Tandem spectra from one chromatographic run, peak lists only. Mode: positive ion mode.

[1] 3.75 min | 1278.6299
[145.0596, 129] | [183.1488, 199] | [204.0889, 161] | [286.1776, 224] | [287.1771, 148] | [365.0997, 125] | [366.1471, 177] | [453.3828, 132] | [594.5814, 136] | [851.8002, 116] | [858.4045, 150] | [858.9504, 119] | [1027.6403, 157] | [1043.4705, 197] | [1094.9153, 138] | [1159.9070, 125] | [1168.5867, 148] | [1206.8881, 121] | [1241.9512, 121] | [1273.0281, 181] | [1277.1184, 139] | [1278.6335, 999]

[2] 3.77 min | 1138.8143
[86.0995, 46] | [102.0575, 42] | [120.0805, 60] | [129.1043, 57] | [183.1489, 290] | [189.1249, 63] | [190.1259, 75] | [211.1444, 211] | [233.1670, 98] | [261.1585, 117] | [286.0506, 50] | [286.1769, 999] | [287.1793, 320] | [288.1742, 69] | [385.2455, 42] | [585.3544, 46] | [804.2991, 53] | [880.9072, 59] | [1005.4639, 43] | [1023.9344, 43] | [1038.2477, 54] | [1067.7852, 59]

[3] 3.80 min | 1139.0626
[86.0958, 94] | [120.0802, 105] | [183.0141, 54] | [183.1483, 196] | [189.1192, 68] | [211.1483, 153] | [258.1481, 61] | [286.1774, 999] | [286.2195, 86] | [287.1783, 149] | [385.2444, 105] | [387.1875, 92] | [485.2825, 59] | [561.2339, 57] | [614.3340, 62] | [712.5626, 54] | [822.8616, 64] | [922.1644, 59] | [963.7820, 73] | [1059.4565, 54] | [1074.5546, 63] | [1129.8524, 55]

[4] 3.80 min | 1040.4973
[97.0262, 67] | [102.0554, 68] | [115.0372, 67] | [142.1201, 78] | [145.0498, 86] | [183.1490, 303] | [184.1553, 152] | [211.1440, 159] | [212.1503, 76] | [228.1763, 177] | [286.1774, 999] | [287.1833, 163] | [288.2061, 103] | [382.1737, 71] | [485.6912, 68] | [830.3770, 69] | [879.3945, 79] | [886.1594, 80] | [907.4164, 68] | [921.4282, 94] | [953.4405, 77] | [963.5025, 84]

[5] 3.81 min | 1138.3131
[96.0438, 92] | [105.1102, 91] | [107.9642, 122] | [137.0568, 76] | [144.0723, 87] | [167.1601, 85] | [183.1512, 172] | [204.0834, 90] | [211.1444, 486] | [212.1436, 116] | [252.0752, 100] | [262.1630, 98] | [286.1787, 999] | [287.1815, 292] | [288.1825, 82] | [385.2461, 108] | [805.9286, 83] | [998.9814, 77] | [1033.9446, 85] | [1034.2578, 98] | [1037.9946, 100] | [1046.4849, 76]

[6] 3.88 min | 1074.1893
[86.0971, 66] | [125.0604, 55] | [147.0850, 55] | [171.0923, 50] | [183.1518, 211] | [189.1272, 50] | [204.0869, 81] | [211.1451, 323] | [238.3006, 53] | [286.1767, 999] | [287.1765, 119] | [319.1264, 53] | [401.2383, 55] | [430.1551, 63] | [599.3803, 58] | [614.2218, 53] | [781.7913, 51] | [940.0836, 126] | [979.4831, 67] | [1004.3938, 58] | [1009.3200, 68] | [1049.4404, 56]

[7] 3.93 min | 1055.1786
[80.9480, 115] | [97.0263, 117] | [107.9664, 160] | [159.1150, 107] | [171.0818, 94] | [200.0585, 84] | [229.1234, 87] | [229.1566, 999] | [231.1649, 118] | [238.1624, 103] | [244.0946, 107] | [328.2246, 145] | [367.1232, 84] | [554.7922, 93] | [636.2548, 90] | [640.1768, 103] | [664.3463, 89] | [732.7623, 89] | [802.0349, 98] | [902.7350, 91] | [918.3846, 104] | [1045.1169, 107]

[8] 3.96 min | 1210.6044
[108.0489, 108] | [144.0723, 114] | [167.0342, 97] | [211.1470, 317] | [228.1704, 122] | [258.1073, 97] | [286.1761, 999] | [286.2252, 198] | [287.1810, 225] | [302.1702, 119] | [385.2454, 146] | [387.1522, 95] | [657.2478, 113] | [689.4114, 116] | [762.3479, 116] | [815.4199, 129] | [858.4213, 114] | [930.9076, 111] | [956.6594, 113] | [1009.9942, 106] | [1103.4946, 103] | [1156.8724, 111]

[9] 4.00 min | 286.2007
[85.0313, 103] | [86.9759, 81] | [97.0614, 76] | [105.0714, 96] | [108.9620, 90] | [114.9623, 90] | [119.0107, 72] | [129.0777, 101] | [133.0258, 77] | [134.0367, 66] | [135.0048, 78] | [135.0439, 298] | [136.9356, 97] | [163.0391, 999] | [164.0383, 92] | [164.9851, 82] | [175.1142, 65] | [190.9725, 77] | [195.1430, 88] | [226.2105, 85] | [263.8972, 88] | [270.2447, 100]

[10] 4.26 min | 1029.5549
[169.1350, 556] | [197.1320, 330] | [205.1194, 395] | [230.1152, 249] | [280.1681, 529] | [281.1691, 230] | [282.1838, 265] | [297.1982, 353] | [298.1794, 214] | [311.0810, 246] | [333.0629, 999] | [355.0452, 294] | [414.2378, 299] | [415.2505, 212] | [426.2332, 394] | [448.2240, 260] | [498.2679, 217] | [536.8102, 219] | [572.3317, 354] | [627.3480, 215] | [651.8452, 226] | [862.4736, 248]

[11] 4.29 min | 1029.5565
[136.0762, 312] | [197.1273, 186] | [205.1178, 156] | [212.1279, 194] | [242.1967, 156] | [280.1654, 207] | [311.0771, 158] | [325.2133, 146] | [333.0645, 999] | [334.0634, 329] | [355.0402, 481] | [461.2472, 196] | [499.2675, 146] | [523.3162, 207] | [529.2967, 158] | [536.8115, 185] | [555.3826, 162] | [571.2962, 146] | [574.3792, 177] | [618.8325, 221] | [682.0855, 162] | [784.9525, 164]

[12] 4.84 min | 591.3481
[91.0533, 33] | [105.0696, 52] | [106.0721, 10] | [117.0696, 38] | [118.0729, 14] | [129.0708, 16] | [155.0859, 26] | [178.0772, 26] | [191.0857, 59] | [192.0926, 11] | [205.1012, 12] | [218.1093, 19] | [233.1327, 176] | [234.1367, 64] | [278.1903, 999] | [279.1924, 260] | [280.1978, 20]

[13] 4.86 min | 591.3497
[84.0798, 25] | [91.0555, 19] | [105.0709, 18] | [117.0676, 29] | [129.0735, 17] | [133.0812, 17] | [142.0753, 16] | [155.0863, 22] | [191.0835, 58] | [192.0852, 24] | [218.1102, 21] | [233.1355, 156] | [234.1388, 37] | [254.0995, 17] | [278.1908, 999] | [279.1942, 210] | [280.1926, 25] | [347.0700, 15] | [405.3858, 17] | [471.8566, 16] | [489.0755, 17] | [518.3660, 18]

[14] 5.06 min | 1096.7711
[120.0812, 211] | [136.0802, 185] | [169.1366, 221] | [183.1516, 332] | [205.1202, 233] | [211.1455, 264] | [226.1193, 999] | [227.1253, 242] | [258.1109, 208] | [282.1781, 176] | [323.1748, 197] | [324.1745, 174] | [349.1878, 208] | [358.1709, 177] | [374.1793, 211] | [381.2054, 182] | [436.2537, 177] | [511.2877, 224] | [579.3419, 172] | [599.3072, 182] | [722.3447, 236] | [889.5248, 183]

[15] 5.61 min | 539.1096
[104.1081, 96] | [109.0764, 76] | [134.0921, 96] | [140.9875, 75] | [310.9272, 77] | [340.8985, 93] | [343.1889, 76] | [347.8334, 76] | [374.0617, 72] | [378.9284, 72] | [401.1346, 74] | [407.0966, 86] | [422.0810, 90] | [423.0869, 99] | [452.0891, 95] | [479.8744, 82] | [480.0983, 194] | [481.1078, 115] | [482.0977, 86] | [509.0909, 122] | [510.1259, 72] | [539.1118, 999]

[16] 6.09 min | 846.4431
[83.0486, 24] | [104.0654, 22] | [105.0737, 21] | [107.0851, 51] | [111.0431, 60] | [119.0861, 999] | [120.0895, 139] | [129.0550, 89] | [129.0780, 23] | [135.0810, 426] | [136.0835, 66] | [147.0654, 106] | [218.1402, 23] | [281.1386, 235] | [282.1425, 29] | [283.1421, 25] | [295.1162, 53] | [415.2118, 507] | [416.2171, 174] | [432.2364, 25] | [437.1936, 320] | [438.1968, 41]

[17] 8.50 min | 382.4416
[96.0809, 121] | [107.0821, 84] | [109.1095, 88] | [143.0625, 63] | [151.1140, 82] | [167.0395, 75] | [175.1513, 67] | [184.0699, 69] | [185.0150, 88] | [199.0027, 77] | [213.1660, 81] | [214.1831, 78] | [214.2517, 214] | [230.8718, 86] | [245.1115, 77] | [249.1175, 70] | [288.9865, 75] | [303.3188, 78] | [362.1997, 67] | [373.8954, 69] | [380.3653, 70] | [382.4392, 999]

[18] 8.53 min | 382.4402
[101.0598, 134] | [136.1182, 104] | [142.0253, 96] | [172.0971, 78] | [175.1486, 124] | [175.9940, 95] | [177.1561, 78] | [183.0302, 78] | [184.0751, 81] | [184.8770, 75] | [194.0534, 101] | [196.1776, 99] | [198.9997, 104] | [212.8931, 83] | [213.1601, 95] | [214.2507, 171] | [215.2577, 85] | [216.2650, 93] | [236.0898, 75] | [297.1497, 81] | [321.1282, 103] | [382.4403, 999]

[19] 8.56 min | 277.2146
[95.0897, 113] | [105.0695, 138] | [107.9663, 136] | [108.0448, 125] | [111.0805, 111] | [117.0698, 100] | [121.0270, 116] | [131.0593, 89] | [136.9684, 118] | [149.0241, 999] | [155.0886, 118] | [165.1284, 164] | [175.1541, 111] | [178.0742, 93] | [205.1029, 104] | [207.0977, 102] | [215.1266, 107] | [216.1015, 114] | [219.0584, 243] | [233.1425, 102] | [247.1197, 118] | [275.2911, 109]

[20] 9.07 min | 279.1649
[66.9149, 53] | [91.0545, 63] | [95.0873, 80] | [118.9390, 69] | [121.0318, 95] | [121.0709, 68] | [123.0761, 58] | [134.0986, 57] | [140.0704, 53] | [141.0957, 66] | [149.0256, 999] | [150.0234, 108] | [151.0356, 61] | [151.0967, 52] | [153.0701, 54] | [179.0878, 52] | [191.0914, 147] | [201.0489, 58] | [218.1130, 94] | [223.1186, 56] | [238.2118, 56] | [250.1230, 72]

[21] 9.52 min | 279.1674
[87.0464, 73] | [88.0835, 70] | [91.0635, 80] | [117.0700, 70] | [119.0862, 75] | [121.0321, 196] | [130.0912, 85] | [147.1352, 69] | [149.0272, 999] | [150.0324, 141] | [155.1182, 82] | [172.1057, 75] | [179.0942, 70] | [191.0902, 93] | [192.0902, 76] | [201.0541, 72] | [202.0553, 76] | [205.1110, 142] | [206.1183, 69] | [219.0625, 79] | [231.1025, 73] | [233.1650, 77]

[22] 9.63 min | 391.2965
[87.0456, 102] | [90.9821, 114] | [109.1006, 100] | [125.1422, 88] | [138.1386, 97] | [149.0287, 999] | [150.0334, 204] | [158.9662, 90] | [165.0061, 105] | [172.1055, 119] | [184.8964, 110] | [185.8982, 147] | [186.1205, 120] | [192.0326, 94] | [193.0891, 108] | [245.1132, 117] | [245.8950, 96] | [254.1076, 91] | [264.0968, 97] | [301.2066, 99] | [319.1436, 94] | [389.2648, 96]

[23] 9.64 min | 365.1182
[90.9786, 116] | [96.0901, 90] | [105.0325, 88] | [121.1039, 91] | [125.0625, 93] | [150.0362, 111] | [157.1158, 127] | [158.9701, 102] | [181.9680, 98] | [184.1411, 122] | [184.8974, 256] | [199.1162, 122] | [205.1369, 118] | [222.1058, 88] | [241.0137, 115] | [303.1632, 102] | [319.2368, 197] | [327.2278, 104] | [328.0950, 97] | [345.1736, 111] | [347.1671, 106] | [365.1158, 999]

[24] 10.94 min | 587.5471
[90.9753, 64] | [150.1039, 87] | [152.0855, 82] | [172.0995, 125] | [177.0347, 87] | [181.9507, 66] | [209.1220, 67] | [216.9262, 139] | [217.0460, 75] | [266.1140, 67] | [287.0868, 71] | [287.2032, 61] | [315.1944, 62] | [333.1251, 85] | [357.2454, 82] | [369.1975, 65] | [405.2209, 64] | [410.6933, 92] | [443.2720, 72] | [509.4786, 70] | [585.5176, 76] | [587.5446, 999]

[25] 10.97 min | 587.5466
[87.0446, 55] | [148.9832, 143] | [149.9870, 58] | [158.9664, 102] | [162.9996, 57] | [181.9556, 50] | [236.1722, 60] | [237.1090, 75] | [242.8446, 47] | [254.0971, 68] | [271.2425, 64] | [289.2836, 50] | [302.2703, 48] | [322.1977, 48] | [325.1804, 51] | [387.1404, 47] | [401.3169, 57] | [520.1769, 55] | [523.3780, 52] | [546.9208, 47] | [558.2897, 58] | [587.5464, 999]

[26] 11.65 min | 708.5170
[343.2362, 46] | [363.1749, 49] | [383.1411, 54] | [384.1479, 47] | [439.2100, 301] | [440.2139, 116] | [495.2705, 977] | [496.2733, 463] | [497.2722, 154] | [551.3331, 999] | [552.3359, 461] | [553.3438, 90] | [553.4547, 47] | [573.0464, 47] | [607.3959, 819] | [608.4002, 400] | [608.4709, 47] | [609.3981, 92] | [663.4561, 785] | [664.4625, 315] | [665.4624, 116] | [706.4774, 58]

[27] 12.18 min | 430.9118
[87.0419, 154] | [90.9775, 546] | [115.0775, 161] | [121.1039, 159] | [122.9088, 197] | [145.0618, 159] | [158.9630, 781] | [177.0134, 192] | [197.0778, 172] | [226.9503, 254] | [235.9523, 156] | [249.1799, 174] | [250.1882, 159] | [257.1214, 169] | [271.1508, 156] | [295.1451, 264] | [365.1070, 999] | [365.1767, 159] | [366.1093, 384] | [384.2009, 220] | [429.2778, 156] | [429.3157, 264]

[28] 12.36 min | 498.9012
[90.9767, 508] | [117.0908, 134] | [123.0477, 156] | [132.9915, 139] | [136.0857, 149] | [153.9173, 132] | [158.9628, 808] | [159.9961, 147] | [161.0170, 217] | [177.0346, 154] | [193.0882, 151] | [226.9477, 237] | [229.0148, 149] | [241.1038, 173] | [294.9374, 386] | [294.9881, 142] | [320.8611, 134] | [345.1981, 144] | [350.1797, 134] | [365.1045, 999] | [365.1660, 156] | [497.3033, 147]

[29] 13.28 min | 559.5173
[118.9743, 57] | [120.9862, 63] | [137.0548, 47] | [148.9826, 52] | [226.9504, 48] | [229.1417, 65] | [253.0994, 52] | [280.0715, 56] | [284.9562, 48] | [287.1179, 47] | [289.9068, 49] | [320.1182, 61] | [367.1199, 52] | [421.7045, 47] | [513.3573, 55] | [521.2625, 57] | [529.4042, 52] | [546.7875, 54] | [553.4780, 50] | [556.5829, 52] | [557.4914, 58] | [559.5201, 999]

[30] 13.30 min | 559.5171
[118.9699, 42] | [132.9873, 58] | [133.0217, 43] | [148.9812, 79] | [151.0092, 47] | [184.9775, 47] | [215.0629, 42] | [226.1127, 41] | [226.9489, 42] | [240.0931, 52] | [258.1144, 53] | [287.0067, 39] | [313.2114, 43] | [316.1826, 44] | [344.2247, 43] | [357.1938, 42] | [369.2635, 43] | [421.3004, 46] | [510.3194, 45] | [514.4185, 60] | [557.2350, 52] | [559.5170, 999]

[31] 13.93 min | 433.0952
[90.9775, 208] | [90.9922, 116] | [148.9782, 104] | [158.9646, 250] | [158.9967, 104] | [163.0001, 148] | [164.0172, 123] | [179.1061, 113] | [184.8876, 137] | [204.0789, 104] | [205.1225, 107] | [226.9511, 349] | [231.0979, 127] | [233.0329, 99] | [267.0405, 146] | [297.0946, 107] | [298.1234, 99] | [350.9721, 115] | [365.1032, 999] | [366.1078, 148] | [384.2278, 155] | [431.3731, 100]

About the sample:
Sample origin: Homo sapiens
Instrument: maXis
This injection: material: breast milk; method: RPLC positive mode, maXis impact HD
Title: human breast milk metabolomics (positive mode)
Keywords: breast milk, prenatal, drugs
